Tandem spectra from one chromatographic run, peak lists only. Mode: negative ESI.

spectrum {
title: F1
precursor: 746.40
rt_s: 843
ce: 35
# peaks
MZ=254.58|INT=1.00
MZ=255.24|INT=0.14
MZ=256.95|INT=0.11
MZ=280.60|INT=0.35
MZ=281.45|INT=0.27
MZ=281.99|INT=0.61
MZ=282.61|INT=0.52
MZ=410.64|INT=0.27
MZ=429.72|INT=0.14
MZ=434.40|INT=0.20
MZ=435.64|INT=0.14
MZ=458.49|INT=0.23
MZ=496.50|INT=0.27
MZ=507.76|INT=0.34
MZ=535.71|INT=0.17
MZ=541.64|INT=0.16
MZ=726.69|INT=0.14
MZ=746.14|INT=0.68
}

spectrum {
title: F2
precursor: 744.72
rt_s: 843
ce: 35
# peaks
MZ=254.60|INT=0.50
MZ=280.61|INT=1.00
MZ=282.46|INT=0.04
MZ=304.35|INT=0.08
MZ=461.81|INT=0.05
MZ=479.80|INT=0.22
MZ=505.77|INT=0.08
MZ=644.56|INT=0.05
MZ=684.39|INT=0.06
}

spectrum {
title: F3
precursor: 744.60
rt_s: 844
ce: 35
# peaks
MZ=254.58|INT=0.72
MZ=280.65|INT=1.00
MZ=281.62|INT=0.05
MZ=282.52|INT=0.23
MZ=298.10|INT=0.06
MZ=326.51|INT=0.06
MZ=452.34|INT=0.06
MZ=479.78|INT=0.18
MZ=505.69|INT=0.19
MZ=512.40|INT=0.10
MZ=574.68|INT=0.06
MZ=744.23|INT=0.46
}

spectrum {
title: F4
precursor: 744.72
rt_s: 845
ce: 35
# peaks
MZ=254.53|INT=0.69
MZ=280.65|INT=1.00
MZ=282.60|INT=0.16
MZ=384.15|INT=0.06
MZ=442.26|INT=0.04
MZ=448.15|INT=0.10
MZ=452.46|INT=0.04
MZ=479.72|INT=0.08
MZ=520.41|INT=0.16
MZ=540.39|INT=0.08
MZ=564.60|INT=0.04
MZ=600.71|INT=0.07
MZ=624.55|INT=0.10
MZ=724.98|INT=0.04
MZ=744.38|INT=0.68
}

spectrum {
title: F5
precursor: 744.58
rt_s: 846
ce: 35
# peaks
MZ=254.37|INT=0.11
MZ=280.56|INT=1.00
MZ=281.58|INT=0.12
MZ=384.43|INT=0.06
MZ=479.75|INT=0.18
MZ=505.85|INT=0.17
MZ=564.58|INT=0.08
MZ=620.70|INT=0.10
MZ=640.42|INT=0.04
MZ=744.22|INT=0.35
}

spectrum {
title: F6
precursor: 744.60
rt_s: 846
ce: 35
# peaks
MZ=254.35|INT=0.79
MZ=280.56|INT=1.00
MZ=282.61|INT=0.20
MZ=474.46|INT=0.05
MZ=477.67|INT=0.08
MZ=479.73|INT=0.11
MZ=704.77|INT=0.09
MZ=724.80|INT=0.07
MZ=744.21|INT=0.15
}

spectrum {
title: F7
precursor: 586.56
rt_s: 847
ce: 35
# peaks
MZ=308.52|INT=0.36
MZ=318.37|INT=0.23
MZ=352.50|INT=0.83
MZ=374.48|INT=0.21
MZ=378.48|INT=0.41
MZ=382.52|INT=0.26
MZ=390.23|INT=0.21
MZ=400.41|INT=0.26
MZ=402.44|INT=0.82
MZ=422.54|INT=1.00
MZ=462.62|INT=0.29
MZ=466.32|INT=0.45
MZ=498.72|INT=0.27
MZ=506.55|INT=0.23
MZ=526.52|INT=0.47
MZ=546.44|INT=0.47
MZ=566.67|INT=0.56
MZ=586.64|INT=0.70
}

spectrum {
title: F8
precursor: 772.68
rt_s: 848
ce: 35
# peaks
MZ=280.63|INT=1.00
MZ=282.75|INT=0.73
MZ=308.61|INT=0.61
MZ=309.51|INT=0.15
MZ=336.63|INT=0.07
MZ=362.43|INT=0.21
MZ=380.28|INT=0.10
MZ=424.18|INT=0.12
MZ=440.45|INT=0.12
MZ=466.52|INT=0.08
MZ=507.81|INT=0.15
MZ=508.32|INT=0.14
MZ=564.57|INT=0.26
MZ=608.59|INT=0.12
MZ=672.65|INT=0.14
MZ=712.66|INT=0.12
MZ=752.59|INT=0.12
MZ=772.54|INT=0.12
}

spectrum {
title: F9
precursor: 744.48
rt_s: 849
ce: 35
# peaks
MZ=254.36|INT=0.42
MZ=254.71|INT=0.53
MZ=280.60|INT=1.00
MZ=281.60|INT=0.16
MZ=282.59|INT=0.26
MZ=416.51|INT=0.09
MZ=479.81|INT=0.26
MZ=505.75|INT=0.18
MZ=744.25|INT=0.35
}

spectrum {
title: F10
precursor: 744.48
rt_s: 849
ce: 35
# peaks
MZ=254.59|INT=0.47
MZ=280.58|INT=1.00
MZ=281.22|INT=0.09
MZ=282.03|INT=0.06
MZ=282.57|INT=0.05
MZ=284.22|INT=0.05
MZ=309.24|INT=0.10
MZ=414.32|INT=0.05
MZ=479.62|INT=0.21
MZ=744.44|INT=0.25
}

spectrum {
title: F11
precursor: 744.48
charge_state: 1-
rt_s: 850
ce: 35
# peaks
MZ=254.58|INT=0.39
MZ=280.63|INT=1.00
MZ=407.36|INT=0.10
}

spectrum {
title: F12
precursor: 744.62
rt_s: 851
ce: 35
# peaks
MZ=254.58|INT=0.73
MZ=280.67|INT=1.00
MZ=282.69|INT=0.39
MZ=308.95|INT=0.06
MZ=479.66|INT=0.19
MZ=480.05|INT=0.06
MZ=505.78|INT=0.05
MZ=540.44|INT=0.05
MZ=575.54|INT=0.04
MZ=704.88|INT=0.04
MZ=724.74|INT=0.04
MZ=744.53|INT=0.58
}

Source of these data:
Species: Mus musculus
Mass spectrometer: ABI Sciex 5500 QTrap
Study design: Lipidomics of mouse embryonic lenses at E18.5 comparing Gpx4 knockout with wild type to test how GPX4 loss affects phospholipids and oxidized phospholipids. Four pooled lens samples per genotype were each acquired with three scan types.
Preparation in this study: Lens homogenized in PBS, chloroform/methanol extraction with NaCl phase separation, dried organic phase reconstituted in chloroform/methanol; reversed-phase C18 LC, negative mode on ABI Sciex 5500 QTrap (EMS with IDA, precursor scans).
Method: EMS with IDA, negative mode, C18
Material: embryonic eye lens
Genotype: wild type
Time: embryonic day 18.5
Title: Deficiency in glutathione peroxidase 4 (GPX4) results in abnormal lens development and newborn cataract
